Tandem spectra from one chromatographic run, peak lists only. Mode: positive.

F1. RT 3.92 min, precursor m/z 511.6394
87.041, 262;
89.059, 999;
102.067, 557;
133.085, 852;
155.100, 226;
166.091, 437;
177.110, 605;
188.101, 313;
199.120, 351;
265.165, 330

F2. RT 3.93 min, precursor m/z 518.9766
80.057, 270;
89.061, 622;
102.068, 432;
122.069, 217;
124.082, 217;
133.085, 966;
177.112, 999;
188.101, 256;
221.139, 503;
232.132, 223

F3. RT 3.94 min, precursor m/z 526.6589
80.053, 202;
89.060, 999;
102.067, 312;
133.084, 880;
155.101, 243;
177.111, 580;
188.099, 385;
199.125, 293;
221.138, 447;
243.151, 264

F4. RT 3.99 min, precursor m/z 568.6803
89.057, 368;
133.086, 999;
144.077, 262;
166.090, 402;
177.114, 478;
188.100, 226;
210.115, 246;
232.124, 249;
243.154, 209;
276.154, 222

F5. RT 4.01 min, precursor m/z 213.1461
107.084, 100;
125.984, 71;
127.008, 94;
138.994, 53;
147.076, 62;
150.901, 74;
151.071, 62;
181.030, 88;
195.136, 147;
213.143, 999

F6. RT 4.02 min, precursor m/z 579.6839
80.053, 156;
89.059, 661;
124.080, 392;
133.085, 999;
155.098, 322;
177.111, 749;
210.119, 198;
221.141, 311;
254.139, 149;
576.643, 174

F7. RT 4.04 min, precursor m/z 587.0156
89.058, 784;
133.083, 999;
166.087, 228;
177.113, 370;
188.099, 180;
199.128, 209;
210.116, 357;
243.157, 168;
257.815, 212;
495.276, 180

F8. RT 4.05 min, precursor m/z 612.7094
89.060, 675;
111.071, 220;
124.080, 224;
133.084, 999;
155.096, 296;
175.096, 200;
199.125, 296;
300.190, 262;
605.378, 245;
612.708, 282

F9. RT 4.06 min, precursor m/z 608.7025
89.058, 999;
102.068, 162;
133.085, 932;
155.095, 150;
177.111, 651;
199.128, 227;
210.117, 151;
221.139, 487;
243.152, 362;
265.163, 204

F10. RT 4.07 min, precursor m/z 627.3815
89.058, 725;
124.079, 158;
133.085, 437;
144.074, 229;
177.109, 494;
199.125, 155;
221.141, 195;
254.142, 268;
624.033, 999;
625.041, 158

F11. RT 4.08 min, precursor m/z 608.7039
87.045, 232;
89.058, 641;
103.037, 150;
124.081, 136;
133.085, 999;
155.096, 230;
177.111, 448;
188.102, 130;
221.134, 202;
265.165, 236

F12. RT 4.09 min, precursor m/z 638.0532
89.058, 625;
115.070, 129;
133.085, 999;
166.089, 259;
177.110, 973;
199.127, 247;
221.137, 436;
243.148, 271;
254.143, 144;
265.167, 170

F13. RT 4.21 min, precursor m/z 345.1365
93.069, 57;
165.069, 229;
166.079, 146;
167.081, 73;
201.048, 999;
202.046, 255;
203.048, 206;
217.991, 60;
267.911, 57;
327.207, 65

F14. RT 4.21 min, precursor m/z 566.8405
87.043, 208;
89.059, 774;
102.066, 252;
124.081, 430;
133.085, 999;
134.093, 126;
155.101, 166;
177.110, 549;
199.120, 190;
221.138, 193

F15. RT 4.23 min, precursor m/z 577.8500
80.054, 174;
89.058, 515;
102.068, 202;
124.079, 264;
133.085, 999;
155.095, 190;
177.110, 330;
199.127, 387;
221.143, 243;
234.147, 161

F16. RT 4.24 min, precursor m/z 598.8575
89.059, 699;
102.066, 214;
124.079, 359;
133.085, 999;
144.077, 202;
155.100, 252;
175.095, 261;
177.113, 356;
199.122, 221;
265.166, 312

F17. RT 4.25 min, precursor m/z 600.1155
80.054, 171;
89.059, 999;
102.068, 312;
133.086, 945;
146.093, 182;
155.100, 315;
177.110, 738;
190.121, 156;
199.124, 216;
221.136, 283

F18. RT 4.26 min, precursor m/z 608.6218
89.060, 999;
124.078, 260;
131.068, 260;
133.085, 992;
144.077, 301;
166.089, 270;
177.112, 664;
190.120, 267;
199.125, 270;
221.139, 619

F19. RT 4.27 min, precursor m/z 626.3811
89.060, 101;
124.078, 45;
133.089, 67;
164.958, 42;
177.110, 69;
221.138, 52;
245.934, 71;
622.032, 38;
623.031, 999;
624.029, 302

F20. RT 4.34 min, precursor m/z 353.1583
109.096, 110;
113.967, 94;
138.953, 100;
212.137, 139;
233.111, 107;
235.130, 210;
293.139, 155;
334.024, 110;
339.995, 103;
353.153, 999

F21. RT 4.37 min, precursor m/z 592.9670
80.055, 620;
87.043, 353;
89.058, 940;
90.062, 235;
124.080, 382;
133.085, 999;
134.087, 314;
177.113, 805;
199.126, 261;
221.139, 261

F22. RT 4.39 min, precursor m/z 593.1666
89.058, 816;
102.068, 264;
124.081, 373;
133.086, 999;
146.094, 257;
155.099, 158;
166.092, 180;
177.110, 398;
199.124, 158;
221.136, 185

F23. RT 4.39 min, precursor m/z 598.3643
87.046, 217;
89.060, 999;
102.067, 248;
124.080, 615;
131.069, 173;
133.083, 957;
155.096, 171;
177.112, 323;
199.122, 259;
221.139, 192

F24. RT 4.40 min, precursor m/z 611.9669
80.055, 276;
89.060, 999;
102.068, 392;
124.079, 229;
133.084, 985;
146.092, 280;
155.100, 286;
168.105, 319;
177.110, 731;
199.126, 380

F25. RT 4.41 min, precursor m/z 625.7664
89.058, 66;
133.086, 91;
177.112, 90;
245.934, 68;
247.933, 63;
289.943, 68;
540.005, 107;
622.029, 999;
623.032, 617;
624.031, 111

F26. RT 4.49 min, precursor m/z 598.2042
89.059, 672;
102.067, 396;
124.080, 468;
133.086, 999;
146.093, 421;
155.098, 274;
168.105, 280;
177.111, 591;
199.124, 340;
221.137, 337

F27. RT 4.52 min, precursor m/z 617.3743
89.058, 805;
133.086, 999;
146.095, 410;
177.111, 477;
245.938, 394;
269.936, 389;
287.947, 436;
455.986, 331;
477.989, 523;
540.002, 829

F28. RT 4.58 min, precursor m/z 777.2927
80.054, 112;
131.055, 124;
177.110, 118;
190.120, 171;
264.843, 127;
326.229, 106;
421.225, 112;
430.129, 136;
458.875, 112;
777.291, 999

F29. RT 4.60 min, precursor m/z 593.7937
80.055, 257;
87.045, 197;
89.059, 902;
102.068, 412;
124.081, 270;
133.085, 999;
146.094, 342;
155.099, 681;
177.115, 354;
221.134, 348

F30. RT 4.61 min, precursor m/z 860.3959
89.058, 385;
166.073, 156;
193.047, 208;
278.146, 139;
385.090, 999;
386.099, 479;
429.119, 337;
473.158, 201;
843.370, 337;
860.387, 569

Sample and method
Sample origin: Homo sapiens
Acquired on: maXis
Study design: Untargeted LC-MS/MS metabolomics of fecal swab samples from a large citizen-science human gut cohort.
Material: feces
Extract: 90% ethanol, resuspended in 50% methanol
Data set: AmericanGut3K dataset
Tags: Fecal
MassIVE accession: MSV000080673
